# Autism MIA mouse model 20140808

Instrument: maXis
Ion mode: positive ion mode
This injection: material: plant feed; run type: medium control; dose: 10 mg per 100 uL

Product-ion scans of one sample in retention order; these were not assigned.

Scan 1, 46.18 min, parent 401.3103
121.0785=226
122.0785=222
133.0267=160
139.0885=173
143.0142=169
266.9623=201
340.3596=152
398.3411=164
399.2664=206
401.3068=999

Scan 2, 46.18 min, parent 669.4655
125.1033=250
454.2947=250
460.3045=255
469.9384=244
488.3272=340
525.8531=287
660.3868=234
666.4355=276
667.4463=632
669.4678=999

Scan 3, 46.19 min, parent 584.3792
221.1600=361
511.3699=419
512.3681=366
529.3868=292
554.3658=288
567.4384=380
568.4447=473
582.3634=375
582.4122=317
584.3774=999

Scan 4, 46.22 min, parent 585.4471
91.0553=305
105.0718=289
158.9628=266
200.8327=316
227.8111=283
475.3312=294
511.3773=999
512.4440=272
583.4037=555
585.4439=427

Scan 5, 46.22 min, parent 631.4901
136.1230=315
226.9460=321
243.1799=327
267.1671=315
294.9372=454
498.8932=357
559.4255=291
628.4060=599
629.4019=999
631.4885=980

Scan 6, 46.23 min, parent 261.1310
106.0506=217
120.1262=168
182.2307=172
244.1859=160
245.1191=180
259.1303=176
261.1302=999

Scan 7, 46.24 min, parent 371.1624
152.1930=121
201.1428=141
231.1011=148
368.4268=211
369.1426=134
369.2610=161
369.2999=261
369.3310=127
369.4407=154
371.1622=999

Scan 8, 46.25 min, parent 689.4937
158.9627=389
374.2348=433
438.2950=426
502.4930=382
540.3505=441
685.4523=800
686.4352=529
686.5193=404
687.4922=632
689.4943=999

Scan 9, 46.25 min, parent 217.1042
111.0003=162
147.0911=129
172.0925=145
174.0891=129
190.1604=129
215.1526=182
217.1050=999

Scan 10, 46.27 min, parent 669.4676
257.8384=364
353.2250=347
356.0991=323
390.4591=416
430.9062=335
666.4445=439
666.4960=352
667.4512=999
667.4973=445
669.4637=618

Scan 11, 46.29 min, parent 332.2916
129.9886=158
197.9680=177
240.2659=177
241.2793=174
249.8909=166
268.8961=177
274.1628=216
330.1585=193
330.2642=166
332.2937=999

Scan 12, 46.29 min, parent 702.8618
206.8097=415
226.9513=668
345.9969=520
357.1974=591
389.2967=401
430.9118=999
435.2897=422
637.4833=936
638.4766=823
676.7816=401

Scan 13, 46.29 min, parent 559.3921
294.1521=267
311.1429=295
345.1724=307
357.1374=261
383.0938=284
397.1729=307
495.3759=295
556.7050=278
557.4420=999
559.3873=846

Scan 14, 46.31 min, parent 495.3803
146.1037=211
158.9702=199
174.0956=179
226.9534=263
245.2374=191
338.2492=211
430.9185=187
436.3109=191
453.3323=318
495.3804=999

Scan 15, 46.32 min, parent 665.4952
155.1070=281
195.1071=298
261.8395=342
355.6600=309
598.2028=281
661.4491=365
662.9291=309
663.4830=359
663.9430=292
665.5005=999

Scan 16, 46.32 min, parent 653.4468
94.1076=611
146.1157=510
321.1637=734
362.9286=571
379.2532=540
580.3345=520
587.2016=540
636.2012=520
650.9160=999
651.4330=581

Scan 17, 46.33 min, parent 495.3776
158.9631=735
188.1068=429
226.9525=625
256.1676=242
267.1313=260
357.1421=274
433.3456=242
493.2841=447
493.3618=347
495.3823=999

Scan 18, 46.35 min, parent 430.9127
108.0943=217
155.0180=251
158.9628=200
180.9764=217
202.1385=234
226.9492=999
259.1688=187
373.1584=187
428.7293=213
429.3183=255

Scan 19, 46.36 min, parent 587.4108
371.2398=178
430.9395=186
511.3781=282
512.3763=277
521.3931=178
529.3859=260
567.4367=215
585.3870=316
585.4329=293
587.4133=999

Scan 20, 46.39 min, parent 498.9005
158.9610=236
226.9539=774
362.9287=261
430.9207=229
431.3409=261
496.3288=999
496.3879=340
496.8371=480
497.3288=380
497.3787=269

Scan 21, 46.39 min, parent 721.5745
184.0722=374
241.1465=345
349.1191=315
576.5118=350
718.5439=374
719.3712=321
719.4875=836
719.5441=637
719.6086=403
721.5727=999

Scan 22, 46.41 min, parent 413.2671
178.0714=163
244.0209=169
247.1503=146
258.0395=129
271.2132=135
371.1669=495
372.1736=177
389.1669=126
411.3048=361
413.2668=999

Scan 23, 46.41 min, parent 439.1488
99.0326=273
173.0670=240
217.1642=355
279.2377=295
358.1511=229
371.1660=999
372.1726=388
373.0619=251
373.1490=328
437.2331=546

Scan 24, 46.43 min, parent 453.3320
187.0370=404
223.0985=200
277.1777=170
302.0396=150
353.2635=130
371.1704=150
372.1943=140
387.1842=170
451.4206=137
453.3359=999

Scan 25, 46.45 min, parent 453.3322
178.0875=243
187.0327=401
188.0435=274
193.0595=233
205.0430=401
386.1831=279
388.1360=243
413.2671=269
413.4369=223
453.3358=999

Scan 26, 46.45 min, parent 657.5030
103.9312=184
353.2449=235
370.1215=177
396.2063=280
474.3206=153
489.3913=188
638.4709=177
654.6492=262
655.4456=215
657.5084=999

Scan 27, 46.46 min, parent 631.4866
158.9635=213
226.9542=565
348.2498=236
362.9282=269
375.2473=254
430.9139=337
628.4047=494
629.3998=292
629.4642=441
631.4902=999

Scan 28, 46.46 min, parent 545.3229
124.9320=329
209.0179=389
220.1319=335
343.1282=422
458.3734=375
478.2140=335
541.8772=355
542.9148=335
543.3839=999
545.3267=999

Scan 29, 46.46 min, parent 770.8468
153.1293=321
195.0038=999
212.8598=333
226.9544=623
264.1749=442
362.9254=575
498.9040=490
637.4756=720
767.5340=454
768.6104=369

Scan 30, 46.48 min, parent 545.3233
163.0457=218
216.1365=292
343.1534=234
410.2314=234
542.0337=223
542.1310=218
542.3559=489
543.3842=521
543.7205=218
545.3212=999

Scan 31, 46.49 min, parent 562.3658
137.0619=235
226.9513=999
340.9757=256
362.9260=329
430.9109=312
493.1263=423
526.8286=252
559.3859=491
559.5304=367
560.3242=218

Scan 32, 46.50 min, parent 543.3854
164.9305=221
209.0550=256
510.8416=195
540.0168=230
540.3648=265
540.8592=999
540.9075=200
541.3595=469
541.4193=274
543.3894=495

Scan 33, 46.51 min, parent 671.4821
173.0590=247
328.2377=257
538.1373=262
622.0378=262
640.4517=272
667.4676=336
668.4542=277
669.3985=277
669.4666=999
671.4777=445

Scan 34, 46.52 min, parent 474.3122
175.1219=208
189.8698=227
202.1228=212
403.3245=203
455.2107=212
455.2786=285
457.2825=265
471.2846=275
471.3311=348
474.3159=999

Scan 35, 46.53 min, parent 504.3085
92.0926=430
160.0781=439
202.0876=861
224.0681=390
371.1636=966
371.1989=512
375.0586=495
483.2989=422
501.3647=999
504.3109=634

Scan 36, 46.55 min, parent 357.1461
222.9174=239
295.2754=193
334.3175=116
351.1658=89
355.2531=147
357.1447=999

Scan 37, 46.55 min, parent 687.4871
141.9980=394
189.8890=285
306.1427=280
371.1537=360
409.2641=297
518.3499=314
526.6834=320
685.4391=811
685.5411=354
687.4949=999

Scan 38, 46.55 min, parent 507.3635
160.0831=418
203.0892=509
234.1497=445
371.1595=718
372.1613=799
439.1517=690
439.3115=472
474.3242=427
504.8407=463
507.3634=999

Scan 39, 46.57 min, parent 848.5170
146.9801=605
226.9552=711
294.9850=366
371.1553=577
389.1789=387
430.9331=380
665.4417=450
666.4575=408
711.0867=443
848.5222=999

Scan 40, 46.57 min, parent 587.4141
244.9323=272
339.2084=272
370.1635=244
469.3349=253
511.3807=603
512.3842=447
568.4371=424
584.3788=258
585.4451=442
587.4114=999

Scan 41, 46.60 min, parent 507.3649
186.0959=235
202.0862=235
371.1604=628
375.2092=226
437.1386=226
439.1459=278
503.8229=213
504.3036=273
505.3746=252
507.3661=999

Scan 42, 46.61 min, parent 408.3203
180.1400=240
184.0693=235
264.2786=256
312.2915=214
339.1574=235
370.1601=214
370.2098=310
371.1676=230
389.1597=214
408.3204=999

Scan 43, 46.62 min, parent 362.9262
90.9814=196
158.9637=641
169.1052=200
210.1267=200
226.9508=999
227.9562=212
264.1422=216
292.1726=270
346.2267=204
361.1565=221

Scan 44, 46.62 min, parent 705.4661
158.9652=331
226.9530=390
294.9375=149
312.2283=149
362.9271=447
371.1591=170
430.9138=431
566.8871=218
637.4801=999
638.4840=514

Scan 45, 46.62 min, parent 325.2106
116.1016=333
153.1590=239
202.1287=307
306.2023=111
323.1866=307
325.2090=999

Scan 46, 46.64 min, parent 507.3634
215.1235=205
285.1013=232
313.2657=196
371.1617=571
371.7726=214
439.1467=633
472.2611=196
504.4414=214
505.4502=294
507.3652=999

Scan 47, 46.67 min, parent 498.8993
158.9652=399
226.9514=999
362.9256=397
482.3681=137
496.3292=651
496.3907=346
496.8363=647
497.3298=416
497.3733=229
497.3838=143

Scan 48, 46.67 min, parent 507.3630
174.0865=151
331.7152=120
371.1651=624
372.1694=218
393.0771=135
439.1551=353
441.1102=144
467.3207=130
474.3166=388
507.3660=999

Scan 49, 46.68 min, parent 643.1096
329.2421=340
371.1643=999
439.1386=340
507.1328=514
575.1335=329
639.4858=614
640.4384=793
640.9389=793
640.9895=391
641.4393=787

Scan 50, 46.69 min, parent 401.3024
226.9535=220
265.1458=207
265.9625=243
321.0297=185
358.1504=185
359.1334=194
377.1765=207
380.3235=198
399.2092=274
401.3065=999

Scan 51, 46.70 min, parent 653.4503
197.1350=573
214.9486=584
226.9610=730
325.2558=539
379.9196=528
461.1885=528
516.2559=517
650.3870=696
650.4401=752
653.4518=999

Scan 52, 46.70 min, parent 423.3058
149.0516=211
167.0578=224
172.1135=189
198.9993=229
217.7747=211
243.1397=251
357.1472=999
405.3846=264
420.3262=211
423.3115=744

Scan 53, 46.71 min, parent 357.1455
98.0612=99
111.0526=149
177.8114=152
194.8321=145
209.8035=209
288.1147=131
314.2659=138
327.1844=120
338.2455=170
357.1477=999

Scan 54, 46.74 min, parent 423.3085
105.0696=369
222.9141=348
240.9251=348
283.0861=319
326.2530=398
357.1454=999
358.1561=384
375.1736=434
421.2359=601
423.3080=659

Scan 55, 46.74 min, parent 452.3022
121.8587=200
187.0354=223
248.1078=200
371.1704=262
372.1709=231
382.2994=172
385.1754=188
413.2602=274
449.3745=172
452.3026=999

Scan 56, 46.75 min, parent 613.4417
211.1538=500
244.8915=528
302.2087=519
337.2381=792
497.9548=528
576.8796=509
610.3376=594
611.4359=650
611.4725=584
613.4395=999

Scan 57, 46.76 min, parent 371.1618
60.9806=60
152.1537=68
302.2194=80
320.1534=83
325.2160=71
366.4000=69
368.3382=61
369.1386=68
369.2732=75
371.1626=999

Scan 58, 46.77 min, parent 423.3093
143.9671=187
145.1245=194
222.9025=171
226.9653=171
228.9562=175
357.1456=999
357.2597=171
358.1544=198
375.1625=198
423.3036=548

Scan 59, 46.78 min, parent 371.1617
174.9432=51
236.7288=55
301.0661=48
301.2041=45
368.3282=91
368.3791=50
369.1458=149
369.3035=45
369.3408=84
371.1642=999

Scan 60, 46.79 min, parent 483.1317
200.0641=269
218.0801=237
222.9028=264
329.1630=175
340.8188=170
382.3004=188
452.3302=215
481.2494=255
481.4042=220
483.1340=999
